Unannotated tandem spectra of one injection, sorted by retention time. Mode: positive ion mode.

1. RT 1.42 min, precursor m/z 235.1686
  57.075 [13]
  119.088 [4]
  135.083 [29]
  179.100 [19]
  220.130 [6]
  235.168 [100]

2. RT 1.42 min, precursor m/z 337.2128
  59.063 [100]
  129.074 [2]
  131.085 [5]
  133.064 [4]
  149.022 [9]
  159.080 [12]
  179.108 [4]
  205.099 [5]
  220.124 [6]
  235.148 [4]
  235.173 [11]
  265.156 [13]
  337.217 [5]

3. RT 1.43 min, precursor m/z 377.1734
  59.062 [7]
  133.065 [5]
  133.083 [10]
  149.027 [9]
  159.118 [12]
  179.109 [5]
  187.104 [8]
  195.124 [25]
  205.093 [5]
  235.169 [12]
  265.162 [26]
  274.973 [4]
  279.087 [8]
  279.103 [5]
  292.980 [12]
  303.183 [4]
  337.117 [7]
  337.215 [9]
  337.231 [8]
  337.271 [10]
  343.119 [3]
  349.297 [24]
  366.141 [15]
  366.206 [3]
  366.264 [32]
  366.296 [4]
  366.318 [13]
  377.175 [100]

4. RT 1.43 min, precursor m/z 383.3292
  59.062 [5]
  119.086 [21]
  133.064 [5]
  159.076 [5]
  159.083 [5]
  159.116 [21]
  195.124 [14]
  235.150 [5]
  235.169 [10]
  249.149 [5]
  265.159 [9]
  271.088 [5]
  274.974 [5]
  292.986 [16]
  301.140 [33]
  319.230 [5]
  337.092 [6]
  337.156 [8]
  337.239 [6]
  349.300 [23]
  366.143 [7]
  366.166 [5]
  366.267 [19]
  366.332 [13]
  377.175 [97]
  377.266 [7]
  377.305 [11]
  383.331 [100]

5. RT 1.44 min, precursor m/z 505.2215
  59.062 [16]
  133.083 [4]
  135.083 [5]
  165.090 [8]
  177.112 [7]
  189.163 [11]
  239.150 [8]
  247.205 [6]
  259.150 [5]
  269.073 [5]
  291.235 [15]
  329.154 [6]
  359.207 [25]
  377.174 [18]
  383.326 [19]
  393.321 [15]
  403.189 [6]
  403.393 [7]
  410.274 [4]
  410.345 [9]
  446.192 [10]
  485.290 [24]
  485.342 [50]
  502.215 [5]
  502.250 [32]
  502.316 [15]
  502.372 [100]
  505.226 [17]

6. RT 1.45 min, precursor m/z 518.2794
  88.113 [4]
  146.980 [6]
  159.063 [28]
  249.113 [23]
  313.274 [5]
  359.208 [11]
  369.170 [16]
  377.175 [8]
  381.301 [18]
  383.326 [8]
  393.329 [5]
  410.342 [5]
  415.214 [6]
  441.314 [7]
  459.247 [21]
  485.272 [4]
  485.347 [25]
  489.228 [100]
  502.241 [8]
  502.263 [7]
  502.299 [5]
  502.330 [6]
  502.376 [36]
  505.171 [4]
  505.221 [13]
  505.334 [5]
  506.255 [22]
  506.341 [4]

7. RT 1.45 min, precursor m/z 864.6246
  133.086 [5]
  177.113 [5]
  415.253 [33]
  518.331 [2]
  583.442 [3]
  600.470 [100]
  864.626 [24]

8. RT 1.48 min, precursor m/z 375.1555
  142.078 [8]
  149.060 [3]
  157.100 [16]
  173.057 [15]
  225.089 [5]
  240.268 [17]
  301.141 [74]
  317.118 [8]
  332.209 [2]
  332.274 [4]
  332.331 [100]
  375.153 [9]

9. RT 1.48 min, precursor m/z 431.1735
  59.062 [4]
  142.079 [13]
  147.117 [4]
  157.101 [23]
  173.057 [18]
  203.137 [3]
  223.054 [3]
  225.090 [7]
  240.269 [11]
  273.182 [3]
  279.118 [4]
  281.157 [4]
  297.266 [3]
  300.193 [2]
  301.142 [75]
  317.119 [5]
  317.213 [2]
  319.057 [2]
  332.330 [100]
  335.178 [4]
  375.111 [3]
  375.157 [25]
  375.219 [6]
  375.255 [7]
  375.289 [4]
  431.176 [58]

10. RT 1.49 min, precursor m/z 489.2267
  59.062 [4]
  105.070 [4]
  119.049 [2]
  119.086 [4]
  165.092 [3]
  209.124 [2]
  281.136 [2]
  291.236 [2]
  315.185 [17]
  332.333 [5]
  415.214 [38]
  416.210 [3]
  431.174 [9]
  432.198 [4]
  432.243 [8]
  437.189 [100]
  437.281 [2]
  441.323 [25]
  458.348 [26]
  489.229 [12]

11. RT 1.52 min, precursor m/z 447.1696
  133.066 [13]
  144.091 [7]
  147.117 [8]
  159.116 [100]
  189.127 [25]
  205.121 [23]
  207.099 [9]
  279.120 [7]
  279.226 [7]
  285.172 [11]
  297.239 [8]
  314.338 [34]
  323.253 [12]
  327.183 [9]
  339.203 [10]
  345.207 [10]
  355.187 [15]
  355.208 [8]
  355.295 [8]
  361.180 [68]
  361.380 [7]
  372.233 [15]
  387.218 [9]
  391.098 [15]
  397.199 [11]
  397.254 [21]
  397.280 [14]
  447.169 [86]

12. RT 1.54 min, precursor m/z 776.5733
  133.086 [4]
  177.112 [4]
  371.227 [3]
  503.308 [23]
  556.439 [14]
  591.358 [2]
  671.490 [2]
  688.523 [100]
  776.573 [22]

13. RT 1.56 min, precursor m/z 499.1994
  184.073 [32]
  313.277 [3]
  358.367 [2]
  457.153 [4]
  478.332 [10]
  496.341 [100]
  499.200 [21]

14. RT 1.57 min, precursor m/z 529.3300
  59.062 [11]
  184.074 [6]
  250.985 [4]
  457.138 [3]
  457.156 [5]
  478.329 [8]
  496.337 [86]
  499.197 [35]
  499.352 [8]
  517.283 [2]
  517.369 [100]
  529.329 [14]

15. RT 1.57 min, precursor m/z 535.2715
  59.063 [38]
  184.074 [4]
  229.002 [2]
  250.990 [4]
  441.172 [4]
  457.149 [7]
  478.328 [8]
  496.338 [100]
  499.204 [39]
  499.342 [4]
  517.310 [2]
  517.373 [84]
  529.324 [18]
  529.359 [3]
  535.271 [53]

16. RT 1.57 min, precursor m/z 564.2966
  88.113 [3]
  119.085 [7]
  283.228 [2]
  413.198 [2]
  496.338 [15]
  499.200 [6]
  517.369 [16]
  529.323 [5]
  535.269 [15]
  535.422 [3]
  547.263 [12]
  561.293 [11]
  561.396 [100]

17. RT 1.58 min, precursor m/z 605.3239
  59.062 [4]
  279.124 [2]
  413.197 [3]
  496.340 [16]
  499.207 [5]
  517.377 [15]
  529.314 [4]
  529.339 [3]
  535.271 [12]
  535.409 [3]
  547.272 [14]
  561.289 [13]
  561.397 [100]
  564.261 [2]
  564.310 [11]
  564.407 [5]
  605.322 [16]

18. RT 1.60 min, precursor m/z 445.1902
  59.061 [3]
  223.048 [2]
  287.225 [2]
  333.061 [2]
  346.272 [20]
  367.196 [7]
  367.286 [3]
  389.129 [7]
  426.301 [3]
  426.357 [100]
  445.192 [20]

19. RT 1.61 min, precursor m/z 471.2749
  119.085 [13]
  133.084 [6]
  177.111 [8]
  195.123 [2]
  239.150 [2]
  283.174 [74]
  415.220 [2]
  426.356 [3]
  451.363 [21]
  468.389 [100]
  471.276 [8]

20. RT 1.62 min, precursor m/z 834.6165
  133.085 [4]
  177.112 [3]
  415.254 [5]
  591.357 [14]
  600.468 [27]
  635.382 [7]
  790.589 [100]
  834.615 [73]

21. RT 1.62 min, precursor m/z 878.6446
  133.084 [4]
  177.111 [3]
  415.249 [2]
  591.354 [9]
  600.466 [16]
  635.389 [12]
  679.405 [4]
  790.584 [75]
  834.613 [100]
  878.641 [60]

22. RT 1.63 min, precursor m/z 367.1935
  56.964 [1]
  56.968 [2]
  59.056 [1]
  59.060 [1]
  88.113 [33]
  89.116 [15]
  101.058 [1]
  127.005 [1]
  132.994 [1]
  133.070 [3]
  137.095 [1]
  139.069 [1]
  149.022 [3]
  151.114 [1]
  197.044 [5]
  215.052 [2]
  217.127 [2]
  227.058 [1]
  235.070 [2]
  332.265 [2]
  367.195 [100]

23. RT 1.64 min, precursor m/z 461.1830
  133.085 [2]
  147.113 [2]
  177.115 [4]
  195.123 [3]
  223.049 [4]
  239.150 [99]
  244.992 [3]
  279.116 [3]
  313.276 [22]
  321.031 [5]
  349.056 [2]
  367.198 [12]
  377.089 [3]
  393.238 [3]
  405.122 [6]
  407.168 [2]
  407.255 [4]
  407.339 [53]
  424.365 [100]
  433.158 [5]
  436.280 [2]
  454.189 [7]
  454.295 [31]
  454.362 [2]

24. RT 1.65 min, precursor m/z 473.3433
  59.063 [17]
  119.084 [1]
  223.052 [1]
  239.148 [14]
  313.275 [3]
  321.030 [1]
  353.211 [1]
  367.198 [2]
  377.099 [1]
  405.125 [1]
  407.254 [1]
  407.338 [11]
  417.224 [1]
  424.263 [1]
  424.361 [21]
  433.153 [3]
  436.281 [1]
  454.166 [1]
  454.195 [1]
  454.294 [6]
  454.376 [1]
  461.185 [6]
  461.222 [4]
  461.274 [1]
  461.329 [1]
  461.362 [1]
  471.840 [1]
  473.345 [100]

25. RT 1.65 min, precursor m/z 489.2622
  239.151 [5]
  407.337 [6]
  424.365 [10]
  454.297 [3]
  461.191 [5]
  473.266 [27]
  473.346 [100]

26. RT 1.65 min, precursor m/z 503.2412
  59.063 [8]
  119.085 [6]
  239.151 [3]
  407.341 [6]
  416.222 [3]
  424.362 [9]
  433.159 [3]
  454.299 [3]
  461.190 [4]
  472.278 [3]
  473.264 [18]
  473.345 [100]
  489.259 [3]
  489.318 [33]
  503.246 [18]

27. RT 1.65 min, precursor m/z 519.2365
  59.063 [7]
  159.066 [3]
  239.154 [4]
  407.335 [7]
  416.224 [2]
  424.369 [7]
  454.295 [3]
  460.243 [2]
  460.259 [3]
  461.184 [4]
  472.268 [3]
  473.269 [24]
  473.346 [100]
  489.258 [3]
  489.318 [34]
  489.368 [2]
  503.243 [23]
  503.313 [4]
  503.368 [3]
  519.236 [4]

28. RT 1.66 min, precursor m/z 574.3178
  119.086 [70]
  133.064 [14]
  149.024 [36]
  184.074 [8]
  205.085 [28]
  237.164 [22]
  279.159 [81]
  289.146 [10]
  297.133 [8]
  309.137 [11]
  421.200 [13]
  423.225 [26]
  460.254 [7]
  473.267 [21]
  473.348 [100]
  489.317 [36]
  503.243 [13]
  503.272 [7]
  519.249 [16]
  519.319 [15]
  519.372 [38]
  533.294 [82]
  539.283 [9]
  550.282 [15]
  550.318 [59]
  550.394 [8]
  557.296 [80]
  574.324 [40]

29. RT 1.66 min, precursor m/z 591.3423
  59.062 [16]
  119.086 [6]
  149.023 [36]
  205.086 [29]
  237.165 [12]
  271.137 [7]
  279.159 [54]
  289.152 [6]
  309.135 [6]
  421.209 [17]
  423.223 [20]
  424.367 [6]
  473.271 [14]
  473.347 [49]
  489.324 [12]
  503.244 [13]
  519.237 [8]
  519.321 [10]
  519.410 [5]
  533.296 [42]
  539.270 [6]
  539.407 [6]
  550.274 [5]
  550.294 [16]
  550.327 [20]
  557.295 [71]
  574.325 [30]
  591.346 [100]

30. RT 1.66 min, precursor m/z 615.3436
  59.063 [23]
  149.025 [7]
  205.088 [9]
  271.129 [4]
  279.159 [30]
  421.198 [10]
  423.226 [9]
  473.274 [9]
  473.348 [34]
  489.308 [6]
  503.246 [6]
  519.331 [7]
  519.358 [6]
  519.391 [7]
  533.190 [4]
  533.295 [33]
  539.290 [4]
  550.317 [26]
  550.390 [5]
  557.296 [50]
  574.294 [6]
  574.327 [18]
  574.374 [4]
  574.410 [6]
  591.259 [4]
  591.351 [98]
  591.428 [6]
  615.345 [100]

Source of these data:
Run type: pooled QC
Dataset: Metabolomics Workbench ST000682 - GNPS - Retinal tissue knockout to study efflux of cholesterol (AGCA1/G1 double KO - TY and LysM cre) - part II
